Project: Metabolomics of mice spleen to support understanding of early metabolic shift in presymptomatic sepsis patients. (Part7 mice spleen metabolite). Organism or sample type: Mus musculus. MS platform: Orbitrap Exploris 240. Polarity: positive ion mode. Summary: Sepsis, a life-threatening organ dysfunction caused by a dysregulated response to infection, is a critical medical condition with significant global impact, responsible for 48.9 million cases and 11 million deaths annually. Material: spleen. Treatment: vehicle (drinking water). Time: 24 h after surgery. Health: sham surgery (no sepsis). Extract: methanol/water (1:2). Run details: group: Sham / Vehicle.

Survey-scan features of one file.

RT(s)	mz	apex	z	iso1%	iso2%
313	359.240	5.2e5	-	-	-
313	262.645	4.9e5	-	-	-
313	328.696	4.9e5	-	-	-
313	555.253	4.3e5	-	-	-
313	524.283	4.0e5	-	-	-
314	310.140	1.5e6	-	-	-
314	441.209	1.4e6	-	-	-
314	208.133	9.9e5	1	13	-
314	431.214	3.2e5	2	44	-
314	377.240	2.6e6	-	-	-
314	211.105	1.5e6	-	-	-
314	357.250	7.2e5	1	18	-
314	478.251	4.5e5	-	-	-
314	372.671	4.2e5	-	-	-
314	345.250	4.2e5	-	-	-
314	389.251	3.4e5	-	-	-
314	289.048	3.2e5	-	-	-
314	513.963	2.7e5	3	74	-
315	177.102	2.0e6	-	-	-
315	557.183	1.8e6	-	-	-
315	302.182	1.8e6	-	-	-
315	456.220	1.1e6	-	-	-
315	375.260	1.0e6	-	-	-
315	365.218	9.4e5	-	-	-
315	429.188	5.1e5	1	23	-
315	629.326	4.9e5	-	-	-
315	385.238	4.6e5	2	48	-
315	451.229	3.9e5	-	-	-
315	368.029	3.8e5	-	-	-
315	308.213	3.4e5	-	-	-
315	239.648	3.4e5	-	-	-
316	290.086	2.6e6	1	11	-
316	335.151	2.0e6	2	27	-
316	486.231	1.7e6	1	21	-
316	324.192	1.5e6	-	-	-
316	283.129	1.2e6	-	-	-
316	153.054	7.2e5	-	-	-
316	669.295	7.1e5	-	-	-
316	153.041	6.1e5	-	-	-
316	345.213	6.0e5	-	-	-
316	306.060	5.8e5	-	-	-
316	395.229	5.2e5	-	-	-
316	135.030	5.0e5	-	-	-
316	447.270	5.0e5	2	45	-
316	215.660	3.8e5	-	-	-
316	430.314	3.7e5	-	-	-
316	591.288	3.0e5	-	-	-
316	591.687	2.8e5	-	-	-
316	120.066	1.4e6	-	-	-
316	260.161	1.2e6	-	-	-
316	241.116	9.4e5	-	-	-
316	288.155	7.3e5	-	-	-
316	201.123	6.2e5	-	-	-
316	709.823	4.6e5	-	-	-
316	709.622	3.7e5	-	-	-
316	171.113	3.7e5	-	-	-
316	357.213	3.3e5	-	-	-
316	710.023	2.8e5	-	-	-
317	364.742	1.8e6	2	35	-
317	260.197	1.5e6	-	-	-
317	359.240	1.0e6	1	18	-
317	327.190	4.9e5	-	-	-
317	279.690	3.8e5	-	-	-
317	351.164	3.0e5	-	-	-
317	237.090	2.8e5	-	-	-
318	373.701	2.4e6	2	39	-
318	333.192	9.8e5	-	-	-
318	245.099	4.0e5	-	-	-
318	746.394	3.0e5	-	-	-
318	120.081	2.7e5	-	-	-
318	661.315	9.0e5	1	26	-
318	229.663	7.3e5	-	-	-
318	346.197	6.8e5	-	-	-
318	483.286	6.0e5	2	51	-
318	235.111	5.7e5	-	-	-
318	361.245	5.4e5	-	-	-
318	414.271	5.3e5	1	28	-
318	387.272	4.8e5	-	-	-
318	469.965	3.8e5	-	-	-
319	320.175	2.4e6	1	11	-
319	551.322	2.4e6	2	63	-
319	239.137	2.2e6	-	-	-
319	118.086	1.1e6	-	-	-
319	367.884	7.3e5	3	56	-
319	560.285	5.8e5	-	-	-
319	218.152	4.2e5	-	-	-
319	367.150	3.6e5	-	-	-
319	199.144	3.5e5	-	-	-
319	317.079	3.0e5	-	-	-
320	724.030	1.4e6	-	-	-
320	724.230	8.6e5	-	-	-
320	192.138	8.1e5	1	17	-
320	723.629	7.0e5	-	-	-
320	749.634	6.8e5	-	-	-
320	375.239	6.4e5	-	-	-
320	724.432	5.8e5	-	-	-
320	749.435	5.6e5	-	-	-
320	749.834	3.9e5	-	-	-
320	603.358	3.9e5	3	66	-
320	904.785	3.1e5	-	-	-
320	749.234	3.0e5	-	-	-
320	904.534	2.9e5	-	-	-
320	359.229	2.3e6	-	-	-
320	375.188	1.9e6	-	-	-
320	116.071	1.5e6	-	-	-
320	539.326	1.4e6	3	97	-
320	723.829	1.3e6	-	-	-
320	388.256	1.3e6	-	-	-
320	153.041	1.0e6	-	-	-
320	543.998	9.8e5	3	84	-
320	285.083	7.6e5	-	-	-
320	518.265	6.9e5	2	40	-
320	347.192	6.1e5	-	-	-
320	397.169	4.9e5	-	-	-
320	307.065	4.8e5	-	-	-
320	274.140	4.5e5	-	-	-
320	193.131	4.3e5	-	-	-
320	462.785	4.2e5	-	-	-
320	430.277	3.9e5	-	-	-
320	397.220	3.8e5	-	-	-
320	713.820	3.5e5	-	-	-
320	713.619	3.3e5	-	-	-
320	317.182	3.3e5	-	-	-
320	714.021	3.2e5	-	-	-
320	385.256	3.0e5	-	-	-
320	389.203	3.0e5	-	-	-
320	808.486	2.9e5	2	113	-
320	417.198	2.9e5	-	-	-
320	381.213	2.8e5	-	-	-
320	161.092	2.7e5	-	-	-
320	216.142	2.6e5	-	-	-
321	350.219	1.6e6	1	17	-
321	363.753	1.2e6	2	40	-
321	776.462	1.2e6	2	87	-
321	297.108	1.0e6	-	-	-
321	292.169	8.6e5	-	-	-
321	389.251	8.1e5	-	-	-
321	311.124	7.8e5	-	-	-
321	391.182	7.5e5	-	-	-
321	373.256	6.3e5	-	-	-
321	501.266	6.1e5	-	-	-
321	293.113	5.3e5	-	-	-
321	572.324	5.3e5	3	131	-
321	470.309	4.5e5	-	-	-
321	446.016	3.8e5	-	-	-
321	368.073	3.6e5	-	-	-
321	147.076	2.7e5	-	-	-
322	267.643	2.5e6	2	25	-
322	534.278	1.9e6	-	-	-
322	316.127	1.4e6	-	-	-
322	279.134	1.3e6	-	-	-
322	294.689	6.8e5	-	-	-
322	373.281	6.4e5	-	-	-
322	782.416	5.9e5	1	30	-
322	235.658	5.9e5	-	-	-
322	594.686	5.4e5	3	139	-
322	130.086	4.8e5	-	-	-
322	429.745	3.8e5	-	-	-
322	429.495	3.7e5	-	-	-
322	499.239	1.5e6	-	-	-
322	290.171	8.7e5	-	-	-
322	565.761	8.3e5	2	53	-
322	584.801	7.5e5	2	71	-
322	531.176	5.7e5	-	-	-
322	275.125	5.0e5	-	-	-
322	266.092	4.7e5	-	-	-
322	291.119	4.7e5	-	-	-
322	363.689	3.5e5	-	-	-
322	451.787	3.3e5	-	-	-
322	663.050	2.9e5	-	-	-
322	90.055	2.8e5	-	-	-
322	411.188	2.8e5	-	-	-
322	547.998	2.7e5	-	-	-
322	203.139	2.6e5	-	-	-
323	331.234	2.6e6	-	-	-
323	442.277	4.9e5	-	-	-
323	734.030	4.9e5	-	-	-
323	402.271	4.5e5	-	-	-
323	271.182	3.4e5	-	-	-
323	491.609	2.8e5	-	-	-
324	517.262	8.4e5	-	-	-
324	366.214	8.3e5	-	-	-
324	459.256	6.4e5	-	-	-
324	524.767	5.2e5	2	61	-
324	733.829	3.6e5	-	-	-
324	734.230	3.1e5	-	-	-
324	733.629	2.7e5	-	-	-
324	734.431	2.7e5	-	-	-
324	411.224	1.8e6	2	51	-
324	359.265	1.2e6	-	-	-
324	490.786	1.1e6	2	56	-
324	455.262	6.6e5	2	37	-
324	683.876	5.2e5	2	63	-
324	456.252	3.3e5	3	85	-
324	388.220	2.9e5	-	-	-
325	485.359	1.4e6	1	30	-
325	278.117	1.3e6	-	-	-
325	385.220	2.8e5	-	-	-
325	407.229	2.6e5	-	-	-
326	282.142	1.6e6	-	-	-
326	345.250	8.8e5	-	-	-
326	706.624	5.1e5	-	-	-
326	343.197	4.8e5	-	-	-
326	161.092	4.0e5	-	-	-
326	144.066	4.0e5	-	-	-
326	820.482	1.3e6	-	-	-
326	820.232	1.3e6	2	52	-
326	225.087	1.1e6	-	-	-
326	349.659	9.4e5	2	28	-
326	656.387	8.3e5	-	-	-
326	337.080	8.1e5	-	-	-
326	656.588	7.3e5	-	-	-
326	706.422	7.1e5	-	-	-
326	546.987	6.7e5	3	97	-
326	819.980	6.4e5	-	-	-
326	656.788	6.4e5	-	-	-
326	583.284	6.1e5	-	-	-
326	393.250	5.6e5	-	-	-
326	656.186	5.5e5	1	21	-
326	820.983	5.4e5	-	-	-
326	706.824	4.5e5	-	-	-
326	298.115	4.3e5	-	-	-
326	488.734	4.2e5	2	62	-
326	292.145	3.9e5	-	-	-
326	656.988	3.9e5	-	-	-
326	81.033	3.7e5	-	-	-
326	113.000	3.3e5	-	-	-
326	732.227	3.0e5	-	-	-
326	706.223	2.9e5	-	-	-
326	848.984	2.8e5	-	-	-
326	235.111	2.7e5	-	-	-
326	354.106	2.6e5	-	-	-
326	848.732	2.6e5	-	-	-
327	391.201	1.3e6	-	-	-
327	495.286	9.8e5	2	47	-
327	241.118	9.6e5	-	-	-
327	274.091	8.1e5	-	-	-
327	253.106	7.8e5	-	-	-
327	318.202	4.7e5	-	-	-
327	728.032	4.7e5	-	-	-
327	467.259	3.6e5	-	-	-
327	606.694	3.4e5	3	131	-
327	727.632	3.2e5	-	-	-
327	259.129	3.0e5	-	-	-
327	475.228	2.6e5	-	-	-
327	296.116	2.6e5	-	-	-
327	606.527	2.6e5	3	125	-
327	728.232	2.6e5	-	-	-
328	465.292	2.1e6	2	48	-
328	338.171	1.9e6	1	18	-
328	288.203	1.0e6	-	-	-
328	360.701	9.6e5	-	-	-
328	620.010	6.1e5	3	100	-
328	512.651	6.0e5	3	87	-
328	727.832	3.9e5	-	-	-
328	138.128	3.3e5	-	-	-
328	739.961	3.2e5	2	71	-
328	359.228	3.2e5	-	-	-
328	247.129	2.4e6	1	10	-
328	361.198	1.8e6	-	-	-
328	493.644	1.3e6	3	80	-
329	340.198	9.9e5	-	-	-
329	342.159	6.8e5	-	-	-
329	557.353	2.7e5	-	-	-
330	472.949	1.5e6	3	64	-
330	418.266	1.1e6	1	18	-
330	373.706	1.1e6	-	-	-
330	252.159	6.2e5	-	-	-
330	401.287	4.9e5	-	-	-
330	581.553	4.7e5	2	101	-
330	355.198	4.2e5	-	-	-
330	593.353	4.0e5	2	65	-
330	497.275	4.0e5	-	-	-
330	497.526	3.8e5	-	-	-
330	612.304	3.5e5	-	-	-
330	320.175	1.8e6	-	-	-
330	708.920	1.2e6	2	79	-
330	310.140	1.1e6	-	-	-
330	199.144	1.0e6	-	-	-
330	310.174	9.5e5	-	-	-
330	389.690	8.5e5	2	45	-
330	775.068	8.1e5	3	121	-
330	567.677	7.0e5	3	88	-
330	581.804	5.4e5	-	-	-
330	746.402	5.3e5	-	-	-
330	662.697	3.9e5	3	93	-
330	354.115	3.8e5	-	-	-
330	825.479	3.3e5	-	-	-
330	434.279	3.1e5	-	-	-
330	332.122	3.0e5	-	-	-
330	497.795	3.0e5	2	50	-
330	644.301	3.0e5	-	-	-
330	322.653	2.8e5	-	-	-
331	219.134	2.0e6	-	-	-
331	157.110	1.3e6	-	-	-
331	196.118	1.0e6	-	-	-
331	563.005	9.7e5	3	113	-
331	470.146	7.4e5	-	-	-
331	402.271	6.9e5	-	-	-
331	387.272	6.0e5	-	-	-
331	156.104	5.7e5	-	-	-
331	690.884	5.1e5	2	52	-
331	935.051	5.0e5	-	-	-
331	748.042	4.7e5	-	-	-
331	748.243	4.6e5	-	-	-
331	137.087	4.6e5	-	-	-
331	748.443	4.2e5	-	-	-
331	303.166	4.1e5	-	-	-
331	570.666	3.9e5	3	58	-
331	788.458	3.5e5	-	-	-
331	325.148	3.4e5	-	-	-
331	401.185	3.2e5	-	-	-
331	357.250	3.2e5	-	-	-
331	290.171	3.2e5	-	-	-
331	530.954	3.0e5	3	96	-
331	640.378	2.9e5	2	78	-
331	788.209	2.9e5	-	-	-
332	81.033	1.4e6	-	-	-
332	281.053	1.3e6	-	-	-
332	117.055	1.3e6	-	-	-
332	712.237	9.2e5	-	-	-
332	99.044	9.1e5	-	-	-
332	359.240	7.2e5	-	-	-
332	296.194	5.3e5	-	-	-
332	286.176	4.6e5	-	-	-
332	126.119	4.2e5	-	-	-
332	343.022	3.4e5	-	-	-
332	818.082	3.1e5	3	106	-
332	359.228	3.1e5	-	-	-
332	734.216	2.9e5	-	-	-
332	384.722	2.8e5	-	-	-
332	69.034	2.7e5	-	-	-
332	747.842	2.7e5	-	-	-
332	104.053	2.5e6	-	-	-
332	232.154	1.9e6	-	-	-
332	276.155	5.3e5	-	-	-
332	689.346	4.3e5	1	44	-
332	298.137	4.2e5	-	-	-
332	710.424	2.6e5	-	-	-
333	134.081	1.9e6	-	-	-
333	251.106	1.8e6	-	-	-
333	255.132	1.2e6	-	-	-
333	227.139	1.2e6	-	-	-
333	171.113	1.2e6	-	-	-
333	509.315	8.0e5	-	-	-
333	282.142	7.4e5	-	-	-
333	268.127	6.1e5	-	-	-
333	676.386	4.8e5	3	89	-
333	403.230	4.7e5	-	-	-
333	209.102	4.1e5	-	-	-
334	565.675	1.9e6	3	79	-
334	634.336	1.0e6	2	59	-
334	474.304	9.2e5	-	-	-
334	421.256	8.7e5	-	-	-
334	353.216	6.0e5	-	-	-
334	157.097	5.9e5	-	-	-
334	389.251	5.6e5	-	-	-
334	512.775	4.8e5	-	-	-
334	848.009	4.7e5	-	-	-
334	317.182	3.9e5	-	-	-
334	188.068	2.2e6	-	-	-
334	149.060	2.0e6	1	12	-
334	406.680	1.9e6	2	37	-
334	697.327	1.8e6	-	-	-
334	349.167	1.5e6	2	35	-
334	131.049	1.3e6	-	-	-
334	266.011	1.1e6	-	-	-
334	550.163	9.9e5	-	-	-
334	385.085	8.0e5	-	-	-
334	566.654	7.6e5	3	116	-
334	373.208	7.3e5	-	-	-
334	103.054	6.0e5	-	-	-
334	485.308	5.9e5	-	-	-
334	86.161	4.6e5	-	-	-
334	86.183	4.2e5	-	-	-
334	714.236	4.1e5	-	-	-
334	184.170	3.4e5	-	-	-
334	86.205	3.3e5	-	-	-
335	436.256	1.7e6	-	-	-
335	350.184	1.6e6	-	-	-
335	373.256	1.1e6	-	-	-
335	247.111	1.1e6	-	-	-
335	246.145	9.8e5	-	-	-
335	390.214	8.4e5	-	-	-
335	819.245	6.7e5	-	-	-
335	819.647	6.7e5	-	-	-
335	974.552	5.5e5	-	-	-
335	819.043	4.9e5	-	-	-
335	72.081	4.9e5	-	-	-
335	107.702	3.0e5	-	-	-
335	974.300	2.7e5	-	-	-
336	646.540	2.0e6	-	-	-
336	545.810	1.9e6	2	68	-
336	646.373	1.8e6	3	92	-
336	786.430	1.4e6	-	-	-
336	778.449	1.2e6	-	-	-
336	778.650	1.2e6	-	-	-
336	646.875	1.2e6	-	-	-
336	271.109	1.2e6	-	-	-
336	779.843	1.1e6	-	-	-
